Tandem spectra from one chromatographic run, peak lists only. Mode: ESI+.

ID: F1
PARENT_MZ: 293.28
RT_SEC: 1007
mass	RA
149.063	87
159.080	132
177.111	303
178.988	45
191.179	42
195.149	47
201.082	29
203.129	24
219.186	181
220.744	31
237.148	24
239.273	20
257.307	111
275.191	999

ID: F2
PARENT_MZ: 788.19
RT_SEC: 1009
mass	RA
375.454	146
459.053	155
495.352	135
496.411	136
525.329	156
538.312	191
561.424	238
619.806	175
625.477	140
650.313	491
659.839	180
666.121	152
669.638	167
714.377	564
723.620	186
728.597	332
741.592	211
750.322	410
755.534	991
756.472	667
769.397	999
770.286	567

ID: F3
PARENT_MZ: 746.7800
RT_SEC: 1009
mass	RA
223.221	168
304.905	180
323.096	140
364.729	284
389.077	98
470.842	294
487.785	66
488.866	878
507.044	60
520.494	61
530.757	228
547.765	90
548.706	489
590.518	125
608.016	85
608.674	387
650.270	102
667.273	76
668.023	322
668.715	999
669.734	122
727.366	66

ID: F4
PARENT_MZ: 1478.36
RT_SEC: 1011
mass	RA
502.390	69
590.329	67
610.106	292
645.817	152
669.040	399
670.078	117
707.307	44
748.705	257
749.841	285
750.978	999
752.039	880
752.976	95
867.115	51
913.391	85
1197.363	125
1251.520	68
1405.646	62
1413.709	119
1419.027	92

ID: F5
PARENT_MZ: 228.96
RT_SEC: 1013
mass	RA
81.054	85
94.920	160
104.969	334
106.987	89
108.032	132
119.094	217
133.089	119
135.082	122
143.175	105
145.034	267
146.983	216
150.940	999
155.164	194
161.052	163
169.002	274
171.190	495
173.074	449
183.019	191
187.115	469
201.231	230
211.051	933
211.900	78

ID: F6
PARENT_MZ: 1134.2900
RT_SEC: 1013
mass	RA
423.129	92
441.263	27
506.270	77
524.229	30
541.336	25
621.816	30
649.297	147
681.198	31
683.155	27
694.389	74
712.355	437
780.344	51
855.351	27
873.210	168
889.248	49
907.201	999
925.474	29
970.448	61
1090.474	40
1103.597	23
1106.456	172
1116.458	27

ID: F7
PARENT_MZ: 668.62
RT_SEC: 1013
mass	RA
223.217	27
407.034	34
421.173	36
481.101	160
485.019	47
541.115	160
609.003	999

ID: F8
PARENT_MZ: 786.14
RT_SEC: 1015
mass	RA
246.859	140
410.442	119
435.264	141
511.404	146
545.292	152
546.847	204
559.336	999
560.428	156
604.672	132
621.083	139
624.311	135
675.859	210
697.365	147
713.292	164
749.850	350
753.362	750
753.970	463
754.635	352
757.668	156
766.990	332
768.133	566
769.152	568

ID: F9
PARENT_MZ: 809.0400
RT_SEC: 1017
mass	RA
599.128	46
607.071	36
667.047	150
668.110	28
727.066	999
728.040	268
729.022	65

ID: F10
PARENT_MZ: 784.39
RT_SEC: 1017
mass	RA
475.398	335
485.328	572
491.766	302
521.232	331
528.482	549
545.106	310
546.383	359
612.529	329
634.059	417
635.002	701
659.533	291
664.539	327
673.481	417
724.401	348
737.716	343
739.901	310
751.741	972
752.587	828
765.804	999
766.674	805
767.825	729
768.589	634

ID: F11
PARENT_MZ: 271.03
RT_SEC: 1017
mass	RA
105.096	217
135.163	269
144.995	340
148.997	114
158.203	96
159.131	164
161.133	222
162.991	175
171.166	115
175.003	555
191.239	259
201.157	808
205.826	105
211.230	372
225.174	162
229.120	301
235.108	416
238.945	373
243.099	464
253.013	999
254.188	244
256.226	504

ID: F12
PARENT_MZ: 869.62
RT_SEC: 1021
mass	RA
422.331	111
442.365	166
450.270	109
511.373	40
529.402	91
535.445	276
536.437	64
539.364	160
563.425	52
642.472	120
648.474	252
649.518	61
676.432	37
755.552	155
756.447	88
779.532	53
797.547	999
798.674	370
839.577	521
840.588	191
851.558	969
852.563	467

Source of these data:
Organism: Hyalidium penicilliforme
Instrument: LTQ Advantage Max spectrometer
Sample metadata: method: LTQ Advantage Max
Data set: Cyanobacteria, Hyalidium penicilliforme
